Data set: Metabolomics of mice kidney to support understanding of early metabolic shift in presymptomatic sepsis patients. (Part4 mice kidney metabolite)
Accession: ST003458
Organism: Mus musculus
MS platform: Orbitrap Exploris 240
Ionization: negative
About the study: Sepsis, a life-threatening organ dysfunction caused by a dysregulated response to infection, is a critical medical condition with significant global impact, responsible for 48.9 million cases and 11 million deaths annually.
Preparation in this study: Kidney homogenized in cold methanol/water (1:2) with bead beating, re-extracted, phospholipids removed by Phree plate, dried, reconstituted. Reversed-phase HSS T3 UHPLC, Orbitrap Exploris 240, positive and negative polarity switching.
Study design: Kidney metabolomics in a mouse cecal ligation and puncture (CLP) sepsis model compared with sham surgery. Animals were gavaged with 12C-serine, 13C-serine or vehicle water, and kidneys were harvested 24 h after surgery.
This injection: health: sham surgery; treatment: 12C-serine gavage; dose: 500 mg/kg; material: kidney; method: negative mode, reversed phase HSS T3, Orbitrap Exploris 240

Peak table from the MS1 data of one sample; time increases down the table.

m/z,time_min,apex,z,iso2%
726.405,7.00,1.1e5,-,-
685.487,7.00,1.0e5,-,-
196.025,7.00,7.6e4,-,-
889.466,7.00,7.3e4,2,-
401.221,7.00,6.8e4,-,-
244.985,7.01,2.2e5,-,-
350.151,7.01,1.5e5,-,-
529.250,7.01,1.3e5,-,-
180.989,7.01,1.1e5,-,-
415.256,7.01,9.4e4,-,-
103.040,7.01,8.9e4,-,-
958.522,7.01,8.6e4,-,-
948.493,7.01,7.6e4,-,-
429.272,7.01,7.3e4,-,-
111.082,7.01,6.1e4,-,-
657.822,7.01,6.0e4,-,-
583.310,7.01,5.0e4,-,-
163.040,7.01,5.0e4,-,-
189.077,7.01,4.8e4,-,-
503.179,7.03,1.4e5,-,-
443.288,7.03,1.3e5,1,-
519.207,7.03,1.2e5,1,-
441.191,7.03,1.1e5,-,-
425.163,7.03,1.0e5,-,-
406.235,7.03,1.0e5,-,-
595.346,7.03,8.8e4,-,-
389.186,7.03,7.3e4,-,-
486.294,7.03,6.9e4,-,-
485.187,7.03,6.6e4,-,-
600.286,7.03,6.6e4,-,-
137.024,7.03,6.5e4,-,-
770.368,7.03,6.2e4,2,-
452.182,7.03,5.4e4,-,-
660.808,7.04,1.6e5,2,-
601.299,7.04,7.3e4,-,-
676.332,7.04,6.7e4,-,-
408.214,7.04,6.6e4,-,-
476.201,7.04,5.3e4,-,-
241.054,7.04,5.3e4,-,-
228.124,7.04,4.9e4,-,-
488.205,7.05,1.8e5,-,-
410.189,7.05,8.4e4,-,-
439.293,7.05,7.6e4,-,-
255.052,7.05,6.8e4,-,-
559.242,7.05,4.7e4,-,-
217.108,7.06,1.7e5,1,-
376.224,7.06,1.5e5,1,-
822.405,7.06,1.5e5,1,-
812.376,7.06,1.2e5,-,-
890.391,7.06,7.8e4,-,-
157.087,7.06,7.6e4,-,-
102.934,7.06,5.5e4,-,-
182.989,7.07,7.4e4,-,-
463.220,7.07,6.9e4,-,-
497.335,7.07,6.3e4,-,-
285.080,7.07,6.0e4,-,-
487.306,7.07,5.9e4,-,-
531.207,7.07,4.9e4,-,-
241.108,7.07,4.6e4,-,-
405.214,7.08,1.6e5,1,-
398.172,7.08,8.1e4,-,-
514.325,7.08,7.5e4,-,-
584.291,7.08,7.0e4,-,-
901.417,7.08,6.9e4,2,-
392.183,7.08,6.1e4,-,-
441.308,7.09,1.8e5,-,-
230.986,7.09,1.2e5,-,-
470.298,7.09,9.6e4,-,-
348.193,7.09,8.4e4,-,-
255.087,7.09,7.9e4,-,-
755.396,7.09,6.6e4,-,-
175.098,7.09,6.1e4,-,-
406.198,7.09,5.1e4,-,-
417.214,7.09,4.9e4,-,-
144.045,7.10,3.2e5,-,-
561.254,7.10,2.5e5,1,-
493.267,7.10,2.0e5,1,-
378.203,7.10,1.9e5,-,-
483.238,7.10,1.7e5,1,38
447.261,7.10,1.2e5,1,-
510.257,7.10,1.2e5,-,-
656.399,7.10,4.8e4,-,-
261.134,7.11,3.6e5,1,-
227.093,7.11,3.4e5,1,-
516.305,7.11,5.3e4,-,-
656.295,7.12,9.6e4,-,-
578.279,7.12,7.9e4,1,-
621.327,7.12,7.4e4,-,-
588.307,7.12,7.0e4,-,-
574.347,7.12,6.4e4,-,-
605.298,7.12,5.5e4,-,-
528.341,7.12,4.6e4,-,-
568.299,7.14,2.9e5,1,-
551.309,7.14,2.2e5,1,8
843.902,7.14,2.1e5,2,-
564.286,7.14,1.7e5,-,-
753.913,7.14,7.8e4,2,-
303.138,7.14,7.1e4,-,-
443.288,7.15,1.5e5,-,-
955.517,7.15,9.8e4,2,-
179.035,7.15,6.0e4,-,-
253.145,7.15,5.5e4,-,-
213.015,7.15,5.2e4,-,-
372.214,7.16,2.7e5,1,-
591.315,7.16,6.3e4,-,-
243.124,7.16,6.2e4,-,-
356.255,7.17,3.5e5,1,-
498.330,7.17,2.7e5,1,-
470.249,7.17,9.4e4,1,-
875.467,7.17,8.5e4,1,-
486.207,7.17,6.7e4,-,-
343.140,7.17,5.7e4,-,-
473.298,7.17,5.3e4,-,-
832.427,7.18,2.6e5,2,-
216.124,7.18,2.4e5,-,-
490.217,7.18,1.4e5,-,-
529.250,7.18,8.1e4,-,-
415.256,7.18,6.0e4,-,-
427.292,7.18,5.3e4,-,-
451.233,7.18,4.8e4,-,-
219.066,7.18,4.7e4,-,-
342.240,7.19,1.1e5,-,-
388.245,7.19,1.0e5,-,-
789.344,7.19,9.8e4,1,-
195.103,7.19,9.3e4,-,-
141.092,7.19,8.3e4,-,-
151.113,7.19,7.6e4,-,-
398.191,7.19,6.3e4,-,-
415.235,7.19,6.2e4,-,-
732.340,7.19,5.6e4,-,-
83.014,7.19,4.9e4,-,-
330.204,7.19,4.8e4,-,-
721.356,7.20,9.5e4,1,-
527.270,7.20,8.4e4,-,-
459.282,7.20,8.1e4,-,-
449.254,7.20,7.9e4,-,-
413.277,7.20,7.4e4,-,-
738.347,7.20,7.1e4,-,-
711.328,7.20,6.3e4,-,-
822.473,7.20,5.5e4,-,-
734.334,7.20,4.5e4,-,-
173.082,7.21,1.3e5,-,-
335.110,7.21,1.2e5,-,-
656.726,7.21,4.6e4,2,-
895.979,7.22,9.5e4,2,-
919.483,7.22,9.4e4,-,-
635.342,7.22,7.7e4,-,-
774.419,7.22,5.6e4,-,-
671.319,7.22,5.6e4,1,-
189.113,7.22,4.8e4,-,-
406.198,7.24,2.9e5,-,-
167.108,7.24,9.3e4,-,-
575.270,7.24,7.5e4,-,-
507.283,7.24,5.7e4,-,-
211.098,7.25,3.4e5,1,-
185.082,7.25,1.8e5,1,-
183.005,7.25,1.3e5,-,-
935.489,7.25,9.7e4,1,-
597.326,7.25,8.8e4,1,-
360.239,7.25,5.7e4,-,-
674.365,7.25,5.4e4,-,-
390.240,7.26,2.6e5,1,-
249.032,7.26,1.2e5,-,-
243.124,7.26,9.5e4,-,-
925.460,7.26,5.9e4,-,-
309.963,7.27,2.8e5,1,9
299.934,7.27,8.7e4,-,-
925.989,7.27,7.2e4,-,-
299.096,7.27,6.5e4,-,-
666.420,7.27,5.4e4,-,-
270.020,7.28,1.7e5,-,-
209.080,7.28,1.1e5,-,-
459.283,7.28,9.4e4,-,-
527.270,7.28,8.8e4,-,-
287.023,7.28,7.2e4,-,-
449.254,7.28,6.5e4,-,-
241.039,7.29,1.9e5,-,-
125.097,7.29,1.7e5,-,-
339.956,7.29,1.3e5,-,-
332.020,7.29,1.2e5,-,-
571.296,7.29,8.8e4,-,-
503.309,7.29,7.2e4,-,-
224.027,7.29,6.8e4,-,-
457.303,7.29,6.7e4,-,-
493.280,7.29,6.6e4,-,-
844.384,7.29,6.2e4,-,-
328.026,7.29,5.1e4,-,-
225.025,7.29,4.7e4,-,-
186.114,7.30,1.7e5,-,-
510.330,7.30,1.5e5,-,-
155.071,7.30,6.1e4,-,-
555.301,7.32,1.5e5,-,-
487.314,7.32,1.5e5,-,-
348.051,7.32,1.3e5,-,-
477.285,7.32,1.1e5,-,-
441.308,7.32,9.2e4,-,-
525.272,7.32,6.1e4,-,-
338.023,7.32,4.6e4,-,-
402.261,7.34,1.5e5,1,-
356.255,7.34,1.4e5,1,-
